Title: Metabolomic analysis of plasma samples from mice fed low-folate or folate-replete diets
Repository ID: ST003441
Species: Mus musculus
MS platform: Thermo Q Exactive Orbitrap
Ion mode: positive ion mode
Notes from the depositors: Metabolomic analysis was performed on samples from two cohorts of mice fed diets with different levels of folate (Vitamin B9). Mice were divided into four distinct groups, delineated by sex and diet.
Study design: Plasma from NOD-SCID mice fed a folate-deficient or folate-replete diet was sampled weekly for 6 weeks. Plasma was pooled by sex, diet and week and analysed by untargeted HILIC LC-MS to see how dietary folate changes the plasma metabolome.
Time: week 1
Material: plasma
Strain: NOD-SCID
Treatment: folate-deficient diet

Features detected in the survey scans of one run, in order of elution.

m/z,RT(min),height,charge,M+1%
155.107,10.01,3.0e5,-,-
710.738,10.01,2.7e5,-,-
756.551,10.01,2.2e5,-,-
744.727,10.03,7.8e5,-,-
285.119,10.03,6.0e5,-,-
683.406,10.03,4.2e5,-,-
262.051,10.03,3.5e5,-,-
716.375,10.03,3.2e5,-,-
653.651,10.04,5.1e5,-,-
826.271,10.04,4.2e5,-,-
746.564,10.04,3.8e5,-,-
679.967,10.04,3.6e5,-,-
716.238,10.04,3.1e5,-,-
121.966,10.06,3.7e5,-,-
74.096,10.06,3.6e5,-,-
357.122,10.06,3.4e5,-,-
758.829,10.06,3.2e5,-,-
184.058,10.06,2.6e5,-,-
746.738,10.06,2.4e5,-,-
130.159,10.06,1.7e5,-,-
308.091,10.08,4.1e5,-,-
751.395,10.08,3.6e5,-,-
88.039,10.08,3.2e5,-,-
822.908,10.08,3.0e5,-,-
750.146,10.08,2.7e5,-,-
92.046,10.10,6.0e5,-,-
183.019,10.10,3.3e5,-,-
781.809,10.10,2.6e5,-,-
178.009,10.10,2.2e5,-,-
680.013,10.12,2.9e5,-,-
121.045,10.12,2.7e5,-,-
751.594,10.12,2.0e5,-,-
683.134,10.14,3.3e5,-,-
216.985,10.14,2.6e5,-,-
679.923,10.14,2.2e5,-,-
370.354,10.14,1.6e5,-,-
150.027,10.14,1.3e5,-,-
233.915,10.16,9.2e5,-,-
173.021,10.16,8.0e5,-,-
195.003,10.16,6.4e5,-,-
98.984,10.16,4.7e5,-,-
710.784,10.16,2.9e5,-,-
250.999,10.16,2.0e5,-,-
212.176,10.16,1.7e5,-,-
618.181,10.16,1.7e5,-,-
272.980,10.16,1.5e5,-,-
365.105,10.18,5.1e5,-,-
333.140,10.18,2.2e5,-,-
803.173,10.18,2.0e5,-,-
360.150,10.18,1.7e5,-,-
787.911,10.20,3.4e5,-,-
270.101,10.20,3.1e5,-,-
715.759,10.20,2.9e5,-,-
787.762,10.20,2.4e5,-,-
212.105,10.22,3.2e5,-,-
746.796,10.22,2.0e5,-,-
202.180,10.22,1.9e5,-,-
708.277,10.24,3.0e5,-,-
751.444,10.24,2.9e5,-,-
653.606,10.24,2.5e5,-,-
679.968,10.26,4.1e5,-,-
750.344,10.26,3.1e5,-,-
781.912,10.26,3.0e5,-,-
653.694,10.26,2.2e5,-,-
260.070,10.26,1.9e5,-,-
653.737,10.28,2.8e5,-,-
853.493,10.28,1.8e5,-,-
804.549,10.28,1.7e5,-,-
716.192,10.30,3.6e5,-,-
822.962,10.30,2.4e5,-,-
785.652,10.30,1.6e5,-,-
87.399,10.32,3.5e5,-,-
84.284,10.32,3.2e5,-,-
234.025,10.32,2.9e5,-,-
166.071,10.32,2.4e5,-,-
823.063,10.32,2.1e5,-,-
853.434,10.32,1.9e5,-,-
175.083,10.32,1.9e5,-,-
233.150,10.32,1.7e5,-,-
735.572,10.32,1.5e5,-,-
324.845,10.32,1.4e5,-,-
216.014,10.34,4.6e5,-,-
744.632,10.34,4.2e5,-,-
104.103,10.34,3.6e5,-,-
746.679,10.34,3.4e5,-,-
314.074,10.34,3.2e5,-,-
853.307,10.34,2.2e5,-,-
146.027,10.34,2.1e5,-,-
680.230,10.34,2.0e5,-,-
237.911,10.34,2.0e5,-,-
235.913,10.36,8.2e5,-,-
90.091,10.36,7.0e5,-,-
744.679,10.36,5.9e5,-,-
104.110,10.36,5.3e5,-,-
710.830,10.36,5.1e5,-,-
104.135,10.36,3.4e5,-,-
791.155,10.36,3.2e5,-,-
105.104,10.36,2.7e5,-,-
793.470,10.36,2.4e5,-,-
365.207,10.36,2.3e5,-,-
188.055,10.36,2.1e5,-,-
227.064,10.36,2.0e5,-,-
237.996,10.36,1.8e5,-,-
136.022,10.36,1.5e5,-,-
299.104,10.36,1.5e5,-,-
288.119,10.36,1.3e5,-,-
192.032,10.38,3.7e5,-,-
716.284,10.38,3.3e5,-,-
781.555,10.38,3.3e5,-,-
228.196,10.38,3.1e5,-,-
683.133,10.38,2.4e5,-,-
793.347,10.38,2.3e5,-,-
290.020,10.38,2.2e5,-,-
710.877,10.38,2.2e5,-,-
182.084,10.38,2.1e5,-,-
212.081,10.38,1.5e5,-,-
123.055,10.38,1.4e5,-,-
327.127,10.40,3.1e5,-,-
105.954,10.40,2.1e5,-,-
290.269,10.40,1.5e5,-,-
130.159,10.40,1.3e5,-,-
391.960,10.40,1.3e5,-,-
332.156,10.42,3.9e5,-,-
651.638,10.42,2.9e5,-,-
746.738,10.42,2.3e5,-,-
189.113,10.42,1.8e5,-,-
111.055,10.42,1.5e5,-,-
140.118,10.42,1.4e5,-,-
176.067,10.44,7.2e5,-,-
793.282,10.44,3.3e5,-,-
751.544,10.44,2.2e5,-,-
968.472,10.44,2.2e5,-,-
803.468,10.44,2.2e5,-,-
405.199,10.44,2.1e5,-,-
758.495,10.44,1.3e5,-,-
235.080,10.46,3.8e5,-,-
683.575,10.46,3.5e5,-,-
803.408,10.46,3.0e5,-,-
746.917,10.46,2.6e5,-,-
245.113,10.48,5.7e5,-,-
781.864,10.48,4.2e5,-,-
750.392,10.48,2.9e5,-,-
708.373,10.48,2.6e5,-,-
652.387,10.48,2.6e5,-,-
746.679,10.48,2.2e5,-,-
714.376,10.48,2.2e5,-,-
445.165,10.48,1.8e5,-,-
139.050,10.48,1.4e5,-,-
207.124,10.48,1.2e5,-,-
262.151,10.50,2.8e5,-,-
128.954,10.50,2.8e5,-,-
854.341,10.50,2.4e5,-,-
800.615,10.50,2.3e5,-,-
683.174,10.50,2.3e5,-,-
781.812,10.50,1.9e5,-,-
400.243,10.50,1.5e5,-,-
853.966,10.52,4.7e5,-,-
276.196,10.52,3.4e5,-,-
708.419,10.52,3.4e5,-,-
123.040,10.52,3.3e5,-,-
910.462,10.52,2.3e5,-,-
781.712,10.52,2.1e5,-,-
100.076,10.52,1.4e5,-,-
854.091,10.54,5.4e5,-,-
758.970,10.54,3.6e5,3,149
700.180,10.54,2.5e5,-,-
715.615,10.54,2.5e5,-,-
744.725,10.54,2.3e5,-,-
759.529,10.56,3.1e5,-,-
314.123,10.56,2.9e5,-,-
854.215,10.58,5.1e5,-,-
744.632,10.58,4.9e5,-,-
212.106,10.58,2.9e5,-,-
853.715,10.58,2.5e5,-,-
496.339,10.58,1.8e5,-,-
683.475,10.60,4.8e5,-,-
683.675,10.60,2.8e5,-,-
291.155,10.60,2.1e5,-,-
309.165,10.62,6.5e5,-,-
759.415,10.62,5.4e5,-,-
875.101,10.62,2.0e5,-,-
804.550,10.62,1.6e5,-,-
232.140,10.64,8.4e5,-,-
284.121,10.64,8.3e5,-,-
142.026,10.64,6.4e5,-,-
271.027,10.64,5.6e5,-,-
267.020,10.64,5.6e5,-,-
239.139,10.64,4.8e5,-,-
212.087,10.64,4.4e5,-,-
231.098,10.64,3.8e5,-,-
278.987,10.64,3.7e5,-,-
383.217,10.64,3.7e5,-,-
84.284,10.64,3.3e5,-,-
803.466,10.64,3.1e5,-,-
327.008,10.64,2.4e5,-,-
236.073,10.64,2.3e5,-,-
247.129,10.64,2.3e5,-,-
676.132,10.64,2.2e5,-,-
172.116,10.64,1.8e5,-,-
186.124,10.64,1.8e5,-,-
